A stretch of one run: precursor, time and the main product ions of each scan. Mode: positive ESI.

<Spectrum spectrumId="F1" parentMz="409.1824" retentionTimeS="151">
<masses>407.188 409.185 349.182</masses>
<heights>1.000 0.189 0.110</heights>
</Spectrum>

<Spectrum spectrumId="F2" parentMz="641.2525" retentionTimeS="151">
<masses>371.227 133.086 372.231 89.060 177.112 271.031 156.011</masses>
<heights>1.000 0.238 0.205 0.136 0.130 0.129 0.095</heights>
</Spectrum>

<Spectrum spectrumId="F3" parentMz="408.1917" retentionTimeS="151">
<masses>408.192 349.183 350.186</masses>
<heights>1.000 0.537 0.109</heights>
</Spectrum>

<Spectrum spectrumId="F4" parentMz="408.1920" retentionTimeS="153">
<masses>408.192 349.183 350.184 351.189</masses>
<heights>1.000 0.572 0.072 0.034</heights>
</Spectrum>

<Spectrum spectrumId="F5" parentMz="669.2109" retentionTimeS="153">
<masses>271.031 399.187 156.011 272.033 103.039 353.180 273.028 400.189 191.090 147.065</masses>
<heights>1.000 0.509 0.504 0.194 0.139 0.134 0.116 0.093 0.080 0.059</heights>
</Spectrum>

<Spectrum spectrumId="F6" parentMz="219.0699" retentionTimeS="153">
<masses>219.070 190.067 168.054 161.066 139.051 181.062 155.045 126.044 146.041 177.044 207.054 117.038 169.057 148.056 159.048 115.008 133.016 195.055 145.014 114.969 137.036 162.069</masses>
<heights>1.000 0.325 0.279 0.135 0.087 0.078 0.057 0.047 0.044 0.032 0.031 0.029 0.027 0.024 0.024 0.022 0.022 0.019 0.018 0.017 0.017 0.014</heights>
</Spectrum>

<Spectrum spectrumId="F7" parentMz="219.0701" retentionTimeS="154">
<masses>219.070 190.067 168.054 161.065 146.041 126.043 139.055 189.042 148.054 181.058 207.055 147.044 159.045 196.070 152.058 115.009 193.845 155.048 145.015 195.053 124.028 130.044</masses>
<heights>1.000 0.245 0.182 0.129 0.094 0.063 0.041 0.032 0.031 0.026 0.024 0.022 0.022 0.021 0.020 0.020 0.018 0.018 0.016 0.015 0.014 0.014</heights>
</Spectrum>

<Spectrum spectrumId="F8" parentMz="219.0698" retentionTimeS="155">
<masses>219.070 168.056 190.070 139.053 161.065 126.044 155.045 148.055 159.052 181.063 146.045 163.027 117.038 154.941 113.036 170.049 195.016 115.010 133.033 152.059 177.056 100.989</masses>
<heights>1.000 0.274 0.203 0.099 0.082 0.078 0.073 0.059 0.052 0.044 0.043 0.033 0.027 0.025 0.024 0.023 0.023 0.022 0.022 0.020 0.019 0.018</heights>
</Spectrum>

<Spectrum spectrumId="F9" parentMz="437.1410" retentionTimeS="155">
<masses>437.136 435.218 379.126 177.043 265.094 277.091 207.053 321.117 221.073 291.121 379.081 150.965 192.037 279.183 405.662 237.130 273.039 351.076 182.200 189.040 292.070 377.153</masses>
<heights>1.000 0.158 0.136 0.043 0.041 0.041 0.034 0.030 0.024 0.023 0.022 0.019 0.016 0.016 0.015 0.015 0.014 0.014 0.014 0.014 0.014 0.014</heights>
</Spectrum>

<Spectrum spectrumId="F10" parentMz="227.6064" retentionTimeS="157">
<masses>205.092 183.077 161.065 207.056 139.052 181.038 163.028 174.074 145.017 225.064 126.043 209.119 89.058 189.044 148.057 206.095 152.059 167.115 222.932 226.067 226.098 171.165</masses>
<heights>1.000 0.941 0.702 0.370 0.338 0.317 0.243 0.227 0.209 0.168 0.125 0.113 0.098 0.088 0.086 0.075 0.073 0.072 0.069 0.069 0.066 0.064</heights>
</Spectrum>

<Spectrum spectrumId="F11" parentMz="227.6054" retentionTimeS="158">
<masses>205.091 207.052 161.064 183.078 163.027 225.063 139.053 189.041 145.020 181.038 174.075 206.095 210.221</masses>
<heights>1.000 0.493 0.485 0.479 0.144 0.129 0.120 0.108 0.105 0.096 0.077 0.074 0.046</heights>
</Spectrum>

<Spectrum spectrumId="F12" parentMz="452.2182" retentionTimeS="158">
<masses>452.218 393.210 394.213</masses>
<heights>1.000 0.688 0.143</heights>
</Spectrum>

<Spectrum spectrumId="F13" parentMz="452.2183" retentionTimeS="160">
<masses>452.219 393.210 394.212</masses>
<heights>1.000 0.598 0.096</heights>
</Spectrum>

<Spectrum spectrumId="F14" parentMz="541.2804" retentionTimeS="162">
<masses>541.279 523.269 539.261 97.028 538.292 210.011 212.105 200.132 438.085 499.034 178.085 238.978 299.098 185.126 197.053 337.092 332.222 357.233 403.075 165.063 431.977 177.109</masses>
<heights>1.000 0.478 0.103 0.070 0.066 0.064 0.061 0.054 0.050 0.050 0.049 0.049 0.049 0.047 0.047 0.047 0.045 0.045 0.045 0.043 0.043 0.042</heights>
</Spectrum>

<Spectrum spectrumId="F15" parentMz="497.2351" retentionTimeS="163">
<masses>497.235 495.238 395.129 494.789</masses>
<heights>1.000 0.346 0.022 0.018</heights>
</Spectrum>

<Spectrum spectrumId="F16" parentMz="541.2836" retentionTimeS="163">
<masses>541.283 497.226 523.272 233.071 524.277 498.233 481.258 539.261 453.200 207.055 277.093 496.253 251.085 249.064 303.108 409.167 460.176 318.090 322.126 473.083 323.837 268.914</masses>
<heights>1.000 0.768 0.267 0.130 0.128 0.123 0.115 0.108 0.082 0.079 0.072 0.070 0.060 0.059 0.057 0.050 0.050 0.046 0.046 0.044 0.043 0.042</heights>
</Spectrum>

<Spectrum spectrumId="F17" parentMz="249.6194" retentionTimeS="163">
<masses>227.103 207.055 205.089 163.027 161.063 233.068 183.077 189.046 145.017 228.107 174.071 225.064 181.035 139.051 218.097 206.098 139.013 186.043 236.005 145.189 203.064 215.060</masses>
<heights>1.000 0.538 0.512 0.364 0.277 0.256 0.240 0.211 0.182 0.181 0.154 0.142 0.112 0.109 0.109 0.077 0.057 0.057 0.057 0.047 0.047 0.047</heights>
</Spectrum>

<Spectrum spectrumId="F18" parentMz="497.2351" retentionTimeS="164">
<masses>497.236 495.241 437.232</masses>
<heights>1.000 0.528 0.043</heights>
</Spectrum>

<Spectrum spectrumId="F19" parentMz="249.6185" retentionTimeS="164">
<masses>227.103 205.090 207.054 161.066 163.027 233.069 183.076 189.044 218.099 181.036 174.073 139.050 196.082 177.044 225.062 208.057 126.044 118.046 228.116 193.062 141.070</masses>
<heights>1.000 0.500 0.427 0.385 0.289 0.258 0.178 0.160 0.150 0.141 0.119 0.107 0.091 0.081 0.063 0.060 0.058 0.057 0.048 0.046 0.045</heights>
</Spectrum>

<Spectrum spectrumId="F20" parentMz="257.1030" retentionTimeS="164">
<masses>257.103 147.038 160.043 204.070 205.090 235.091 205.012 249.051 182.058 138.036 223.027 179.004 231.046 207.013 137.039 222.194 230.080 165.996 133.088 134.978 139.033 149.035</masses>
<heights>1.000 0.521 0.360 0.308 0.278 0.266 0.251 0.242 0.171 0.150 0.144 0.094 0.083 0.081 0.075 0.071 0.071 0.069 0.068 0.064 0.064 0.064</heights>
</Spectrum>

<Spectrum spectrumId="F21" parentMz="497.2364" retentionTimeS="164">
<masses>495.241 437.236 497.240</masses>
<heights>1.000 0.124 0.108</heights>
</Spectrum>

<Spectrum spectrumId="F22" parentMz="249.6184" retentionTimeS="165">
<masses>227.104 205.092 207.053 183.080 161.064 196.083 145.017 189.044 163.029 218.102 174.072 233.070 148.055 181.035 126.044 89.061 117.043 139.053 164.035 206.095 86.094 175.090</masses>
<heights>1.000 0.453 0.387 0.344 0.244 0.200 0.190 0.133 0.131 0.124 0.123 0.118 0.107 0.106 0.096 0.084 0.075 0.069 0.050 0.047 0.045 0.044</heights>
</Spectrum>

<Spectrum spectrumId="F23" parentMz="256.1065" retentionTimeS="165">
<masses>256.106 183.079 161.064 205.090 227.104 168.053 146.041 196.086 139.053 174.076 251.078 203.078 218.099 233.071 148.057 190.063 212.079 163.028 207.049 151.068 159.048 177.046</masses>
<heights>1.000 0.211 0.176 0.134 0.083 0.080 0.064 0.059 0.059 0.048 0.046 0.045 0.044 0.043 0.041 0.035 0.034 0.025 0.025 0.024 0.024 0.023</heights>
</Spectrum>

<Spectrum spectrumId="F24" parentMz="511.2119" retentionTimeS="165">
<masses>509.221 451.215 511.215 393.209 452.219</masses>
<heights>1.000 0.185 0.161 0.052 0.044</heights>
</Spectrum>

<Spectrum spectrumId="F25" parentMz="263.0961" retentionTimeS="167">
<masses>263.096 168.055 203.074 181.061 146.040 159.049 183.079 240.094 212.079 155.046 225.088 234.092 190.063 139.051 133.016 177.053 161.063 233.067 195.049 174.073 207.057 103.037</masses>
<heights>1.000 0.435 0.229 0.214 0.167 0.160 0.141 0.129 0.122 0.103 0.090 0.086 0.083 0.078 0.070 0.068 0.061 0.049 0.047 0.047 0.046 0.034</heights>
</Spectrum>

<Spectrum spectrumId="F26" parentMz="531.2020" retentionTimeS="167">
<masses>531.202 473.199 474.199 511.198 528.197 529.200 475.202 516.294 487.217 103.040</masses>
<heights>1.000 0.366 0.061 0.042 0.029 0.028 0.024 0.016 0.016 0.015</heights>
</Spectrum>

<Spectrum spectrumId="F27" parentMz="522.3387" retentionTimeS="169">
<masses>503.306 520.332 89.060 133.086 504.309 177.111 221.138 505.315 271.130 522.336 87.045</masses>
<heights>1.000 0.893 0.502 0.480 0.228 0.220 0.070 0.050 0.049 0.047 0.043</heights>
</Spectrum>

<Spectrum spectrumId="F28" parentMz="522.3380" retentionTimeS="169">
<masses>503.306 520.332 89.060 133.086 504.309 177.112 221.137 505.311 271.130 265.164 522.338</masses>
<heights>1.000 0.945 0.506 0.501 0.247 0.198 0.072 0.051 0.043 0.043 0.041</heights>
</Spectrum>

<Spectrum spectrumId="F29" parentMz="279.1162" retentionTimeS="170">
<masses>279.114 147.039 160.045 182.059 205.016 204.072 183.077 138.034 205.092 207.051 163.029 225.084 227.101 196.083 249.111 155.050 203.078 228.106 233.079 218.089 248.037 219.066</masses>
<heights>1.000 0.456 0.381 0.378 0.339 0.283 0.268 0.224 0.220 0.183 0.178 0.173 0.173 0.171 0.166 0.161 0.154 0.127 0.120 0.117 0.115 0.110</heights>
</Spectrum>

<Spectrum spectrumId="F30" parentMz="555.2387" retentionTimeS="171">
<masses>553.246 495.241 555.246 437.236</masses>
<heights>1.000 0.159 0.090 0.057</heights>
</Spectrum>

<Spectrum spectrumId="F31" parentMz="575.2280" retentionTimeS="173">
<masses>575.228 572.323 517.225 571.315 573.327 555.226 518.229 572.223</masses>
<heights>1.000 0.810 0.356 0.222 0.136 0.050 0.043 0.038</heights>
</Spectrum>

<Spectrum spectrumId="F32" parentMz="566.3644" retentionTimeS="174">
<masses>564.359 547.332 133.086 89.060 177.112 548.336 566.364 221.137</masses>
<heights>1.000 0.681 0.431 0.394 0.176 0.162 0.055 0.048</heights>
</Spectrum>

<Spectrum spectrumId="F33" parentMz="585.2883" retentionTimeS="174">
<masses>585.288 583.294 583.183</masses>
<heights>1.000 0.307 0.013</heights>
</Spectrum>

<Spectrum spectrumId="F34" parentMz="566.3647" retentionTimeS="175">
<masses>564.359 547.332 89.060 133.086 548.335 177.111 566.365 221.137</masses>
<heights>1.000 0.705 0.418 0.385 0.169 0.159 0.066 0.046</heights>
</Spectrum>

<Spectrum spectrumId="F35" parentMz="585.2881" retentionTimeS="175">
<masses>583.294 585.291 525.288</masses>
<heights>1.000 0.218 0.117</heights>
</Spectrum>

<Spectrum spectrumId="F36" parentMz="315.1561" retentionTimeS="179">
<masses>315.156 293.143 251.081 233.070 277.096 207.056 240.111 218.097 271.129 161.067 174.070 189.044 163.026 183.080 205.093 249.120 225.063 89.057 196.085 145.015 262.122 133.085</masses>
<heights>1.000 0.111 0.088 0.048 0.043 0.038 0.034 0.032 0.029 0.028 0.026 0.025 0.024 0.021 0.021 0.020 0.018 0.017 0.017 0.017 0.016 0.015</heights>
</Spectrum>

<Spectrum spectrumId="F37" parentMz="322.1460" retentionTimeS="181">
<masses>322.146 168.055 181.061 155.045 89.061 161.067 218.098 174.075 146.041 147.041 196.087 221.068 161.014 207.053 233.070 205.091 183.076 269.116 271.122 203.077 227.104 222.020</masses>
<heights>1.000 0.136 0.115 0.114 0.084 0.070 0.070 0.062 0.060 0.059 0.057 0.047 0.043 0.043 0.043 0.043 0.042 0.042 0.042 0.040 0.039 0.037</heights>
</Spectrum>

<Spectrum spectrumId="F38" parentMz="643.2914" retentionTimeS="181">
<masses>641.300 643.294 583.294 525.286 584.295</masses>
<heights>1.000 0.434 0.149 0.075 0.072</heights>
</Spectrum>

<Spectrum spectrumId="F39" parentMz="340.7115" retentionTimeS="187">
<masses>89.060 133.085 177.113 155.100 102.068 80.055 124.081 146.093 87.046 221.138 111.073 199.126 107.070</masses>
<heights>1.000 0.845 0.363 0.214 0.183 0.181 0.165 0.101 0.083 0.068 0.061 0.043 0.042</heights>
</Spectrum>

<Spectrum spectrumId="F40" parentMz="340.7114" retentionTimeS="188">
<masses>133.086 89.059 177.112 102.068 155.099 124.082 80.055 146.095 87.046 221.139 199.125 131.070 90.063 134.093 164.106 168.108</masses>
<heights>1.000 0.985 0.481 0.286 0.215 0.181 0.115 0.099 0.062 0.056 0.053 0.046 0.045 0.045 0.043 0.040</heights>
</Spectrum>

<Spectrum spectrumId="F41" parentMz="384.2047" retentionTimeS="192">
<masses>384.204 89.062 381.699 133.086 188.102 382.200 177.111 207.059 382.700 144.079 90.062 221.145 251.068 145.019 166.087 198.023 218.091 210.119 260.129 276.148 373.714 359.692</masses>
<heights>1.000 0.116 0.084 0.065 0.043 0.040 0.029 0.023 0.022 0.021 0.018 0.016 0.016 0.015 0.015 0.015 0.014 0.014 0.013 0.012 0.012 0.012</heights>
</Spectrum>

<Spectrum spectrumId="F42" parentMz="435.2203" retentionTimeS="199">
<masses>435.220 133.086 89.061 177.114 424.229 199.127 221.138 432.708 87.044 103.037 433.214 124.083 188.106 239.145 160.045 239.117 144.074 210.119 175.094 220.132 406.215 135.094</masses>
<heights>1.000 0.405 0.306 0.172 0.127 0.119 0.098 0.070 0.068 0.067 0.067 0.057 0.057 0.053 0.049 0.047 0.046 0.046 0.040 0.039 0.037 0.035</heights>
</Spectrum>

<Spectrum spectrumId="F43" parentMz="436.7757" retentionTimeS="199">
<masses>133.086 177.111 89.060 435.220 166.091 144.078 188.103 428.261 199.128 221.139 155.098 103.041 102.067 80.053 124.079 232.128 146.094 243.149 87.043 175.093 90.064 353.223</masses>
<heights>1.000 0.709 0.700 0.464 0.276 0.197 0.178 0.175 0.154 0.154 0.129 0.128 0.121 0.108 0.095 0.092 0.078 0.076 0.075 0.067 0.064 0.060</heights>
</Spectrum>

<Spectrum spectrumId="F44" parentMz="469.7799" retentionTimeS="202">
<masses>89.060 133.086 461.267 177.111 461.769 166.089 188.106 144.077 210.115 254.141 276.160 199.129 243.153 221.137 447.746 450.280 90.063 230.105 298.173 131.070 450.776 468.225</masses>
<heights>1.000 0.765 0.724 0.301 0.268 0.193 0.187 0.171 0.171 0.171 0.150 0.143 0.124 0.115 0.115 0.110 0.106 0.103 0.100 0.091 0.091 0.089</heights>
</Spectrum>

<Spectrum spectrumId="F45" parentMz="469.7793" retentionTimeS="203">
<masses>133.086 89.061 461.267 177.113 188.103 210.118 232.129 221.139 276.152 254.146 459.299 277.093 166.086 458.793 199.128 233.065 144.079 353.217 450.279 468.224 173.091 450.771</masses>
<heights>1.000 0.923 0.723 0.461 0.380 0.303 0.248 0.243 0.240 0.233 0.226 0.214 0.166 0.163 0.149 0.139 0.127 0.127 0.125 0.125 0.118 0.113</heights>
</Spectrum>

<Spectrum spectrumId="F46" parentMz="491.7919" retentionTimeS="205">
<masses>89.060 133.087 188.101 177.110 166.089 483.280 210.113 254.144 483.781 144.078 298.174 221.136 173.088 199.126 243.155 254.120 207.050 239.121 472.291 145.017 193.045 232.127</masses>
<heights>1.000 0.844 0.606 0.372 0.312 0.302 0.285 0.285 0.281 0.191 0.172 0.138 0.135 0.131 0.131 0.129 0.117 0.113 0.109 0.105 0.105 0.096</heights>
</Spectrum>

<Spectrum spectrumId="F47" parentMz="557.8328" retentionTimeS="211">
<masses>133.086 557.830 89.061 549.312 177.110 546.844 144.077 549.819 134.089 547.344 188.101 276.156 232.133 210.116 555.358 320.184 221.140 539.259 277.095 178.116 131.071 265.170</masses>
<heights>1.000 0.948 0.784 0.550 0.475 0.352 0.316 0.302 0.282 0.266 0.243 0.202 0.195 0.175 0.173 0.168 0.161 0.161 0.159 0.157 0.146 0.143</heights>
</Spectrum>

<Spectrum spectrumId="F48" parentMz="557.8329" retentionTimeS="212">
<masses>89.061 557.836 133.086 549.324 549.822 232.128 166.090 210.117 144.077 276.156 188.100 177.112 555.347 221.140 320.185 550.322 555.859 546.848 254.142 243.123 549.266 505.300</masses>
<heights>1.000 0.840 0.794 0.701 0.641 0.411 0.409 0.277 0.251 0.225 0.203 0.156 0.149 0.145 0.134 0.134 0.132 0.125 0.123 0.121 0.108 0.104</heights>
</Spectrum>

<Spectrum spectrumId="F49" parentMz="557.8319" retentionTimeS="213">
<masses>133.086 89.059 221.138 177.112 549.322 124.083 199.125 557.825 195.090 265.167 243.154 217.108 555.208 90.063 299.166 147.065 276.156 144.076 393.206 155.098 549.838 113.059</masses>
<heights>1.000 0.991 0.574 0.493 0.399 0.307 0.289 0.215 0.195 0.193 0.184 0.154 0.149 0.143 0.140 0.129 0.125 0.123 0.121 0.120 0.116 0.112</heights>
</Spectrum>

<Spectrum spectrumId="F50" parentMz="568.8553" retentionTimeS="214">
<masses>89.059 567.301 133.087 177.112 188.104 210.116 232.131 134.090 243.152 221.139 265.167 87.047 155.099 166.090 117.092 239.150 90.063 441.280 525.285 437.231 254.147 419.223</masses>
<heights>1.000 0.833 0.644 0.507 0.198 0.152 0.137 0.126 0.112 0.106 0.101 0.092 0.092 0.091 0.089 0.070 0.064 0.064 0.064 0.062 0.061 0.054</heights>
</Spectrum>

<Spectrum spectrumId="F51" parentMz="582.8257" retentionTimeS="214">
<masses>582.823 579.847 89.060 580.338 580.852 571.333 177.112 133.087 193.049 254.141 188.104 579.321 144.076 572.332 571.830 131.070 563.281 233.077 178.116 558.021 122.065 320.178</masses>
<heights>1.000 0.255 0.173 0.170 0.159 0.151 0.104 0.103 0.095 0.085 0.083 0.070 0.064 0.059 0.053 0.039 0.039 0.038 0.038 0.037 0.036 0.035</heights>
</Spectrum>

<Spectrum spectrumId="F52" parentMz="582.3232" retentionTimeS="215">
<masses>582.324 133.085 579.313 579.845 89.061 571.331 177.111 580.346 276.156 221.138 210.114 188.100 155.103 124.080 571.830 232.129 178.117 90.063 580.462 87.046 166.094 82.048</masses>
<heights>1.000 0.299 0.144 0.132 0.126 0.117 0.113 0.099 0.092 0.089 0.066 0.047 0.045 0.039 0.039 0.034 0.033 0.033 0.032 0.030 0.026 0.024</heights>
</Spectrum>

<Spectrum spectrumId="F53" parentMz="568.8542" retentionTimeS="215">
<masses>133.085 567.299 89.059 177.111 232.127 221.140 243.152 155.100 254.146 103.041 298.170 210.120 124.079 147.064 281.164 265.165 102.069 525.309 566.808 523.253 191.768 252.165</masses>
<heights>1.000 0.645 0.609 0.385 0.381 0.338 0.236 0.221 0.186 0.184 0.170 0.139 0.119 0.115 0.109 0.107 0.104 0.098 0.098 0.086 0.084 0.082</heights>
</Spectrum>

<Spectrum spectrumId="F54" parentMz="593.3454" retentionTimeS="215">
<masses>133.085 89.061 188.103 177.111 232.130 589.817 210.116 166.088 199.125 590.320 593.341 146.095 254.146 87.042 124.083 144.077 274.177 309.197 569.304 586.307 265.163 589.314</masses>
<heights>1.000 0.986 0.420 0.348 0.325 0.269 0.245 0.197 0.173 0.160 0.156 0.137 0.120 0.110 0.108 0.107 0.073 0.065 0.064 0.064 0.062 0.062</heights>
</Spectrum>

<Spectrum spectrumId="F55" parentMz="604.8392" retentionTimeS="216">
<masses>604.837 601.852 359.159 593.348 602.363 133.087 89.061 593.857 602.851 276.156 232.128 144.078 188.101 601.318 166.090 254.141 177.110 483.234 221.137 211.124 358.152 193.052</masses>
<heights>1.000 0.261 0.239 0.221 0.203 0.202 0.142 0.141 0.111 0.106 0.098 0.085 0.084 0.072 0.070 0.065 0.057 0.056 0.047 0.047 0.046 0.045</heights>
</Spectrum>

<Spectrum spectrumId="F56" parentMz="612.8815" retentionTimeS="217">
<masses>611.326 133.086 89.061 612.880 177.111 254.142 102.068 221.139 243.151 295.688 144.079 232.129 188.102 87.045 276.155 166.090 318.197 468.252 575.899 199.125 210.120 265.178</masses>
<heights>1.000 0.854 0.671 0.408 0.336 0.275 0.238 0.233 0.221 0.214 0.208 0.179 0.156 0.145 0.137 0.121 0.109 0.109 0.109 0.103 0.102 0.096</heights>
</Spectrum>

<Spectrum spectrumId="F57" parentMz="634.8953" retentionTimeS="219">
<masses>633.343 133.084 89.060 177.113 254.145 221.138 117.089 631.862 210.113 232.129 634.895 166.092 632.370 265.162 102.068 626.876 90.063 144.076 178.116 298.164 516.833 258.140</masses>
<heights>1.000 0.948 0.783 0.308 0.271 0.264 0.229 0.188 0.186 0.184 0.184 0.180 0.155 0.136 0.107 0.105 0.081 0.081 0.081 0.081 0.081 0.078</heights>
</Spectrum>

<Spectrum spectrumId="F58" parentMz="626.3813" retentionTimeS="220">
<masses>623.032 624.034 133.087 89.059 177.113 245.936 541.011 221.136</masses>
<heights>1.000 0.236 0.159 0.102 0.079 0.057 0.050 0.050</heights>
</Spectrum>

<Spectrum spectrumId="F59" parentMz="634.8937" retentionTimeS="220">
<masses>133.086 89.061 633.331 177.112 221.138 210.118 188.103 276.155 631.375 283.175 166.090 175.096 103.040 124.082 610.093 265.165 298.179 178.116 239.161 631.868 222.141 295.691</masses>
<heights>1.000 0.771 0.663 0.523 0.407 0.210 0.180 0.178 0.174 0.169 0.159 0.131 0.106 0.102 0.102 0.095 0.095 0.093 0.093 0.093 0.087 0.087</heights>
</Spectrum>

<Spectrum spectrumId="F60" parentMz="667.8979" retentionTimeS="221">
<masses>667.897 665.428 133.089 656.901 659.376 177.111 659.885 665.928 89.059 210.115 221.135 199.125 569.367 666.343 166.091 265.166 375.198 461.267 281.113 622.022 122.063 124.079</masses>
<heights>1.000 0.543 0.496 0.258 0.255 0.214 0.214 0.214 0.171 0.134 0.132 0.108 0.108 0.093 0.091 0.091 0.091 0.091 0.087 0.082 0.080 0.080</heights>
</Spectrum>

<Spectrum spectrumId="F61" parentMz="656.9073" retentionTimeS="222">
<masses>133.087 89.060 655.358 221.137 155.103 144.078 232.125 254.144 199.121 168.110 131.069 177.116 188.102 178.113 653.327 360.727 303.156 422.680 439.173 103.037 653.355 449.230</masses>
<heights>1.000 0.838 0.692 0.444 0.220 0.202 0.154 0.154 0.136 0.134 0.121 0.119 0.119 0.114 0.114 0.111 0.109 0.109 0.106 0.099 0.099 0.096</heights>
</Spectrum>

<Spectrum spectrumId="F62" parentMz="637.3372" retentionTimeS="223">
<masses>637.342 97.062 133.089 81.032 475.244 95.088 229.035 227.148 585.938 265.152 87.045 162.994 398.278 91.046 160.099 171.033 587.302 143.070 132.086 147.065 173.099 301.155</masses>
<heights>1.000 0.116 0.100 0.088 0.086 0.084 0.080 0.078 0.074 0.072 0.070 0.070 0.070 0.068 0.068 0.068 0.068 0.066 0.064 0.062 0.062 0.062</heights>
</Spectrum>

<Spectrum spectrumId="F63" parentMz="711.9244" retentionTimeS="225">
<masses>711.930 89.059 177.113 133.087 709.449 199.124 703.918 703.423 265.170 708.462 155.102 709.951 710.369 399.258 221.141 708.421 90.066 709.305 199.095 700.926 342.033 105.072</masses>
<heights>1.000 0.524 0.485 0.466 0.394 0.315 0.298 0.252 0.236 0.229 0.187 0.174 0.167 0.164 0.161 0.157 0.144 0.144 0.141 0.131 0.128 0.121</heights>
</Spectrum>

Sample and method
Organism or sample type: Homo sapiens
Instrument: maXis impact HD
Method: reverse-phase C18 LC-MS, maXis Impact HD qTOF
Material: stool (fecal swab)
Extract: 90% ethanol-water
Study: American Gut Phase 1 - Metabolomics
Keywords: human, stool, fecal, metabolome
Repository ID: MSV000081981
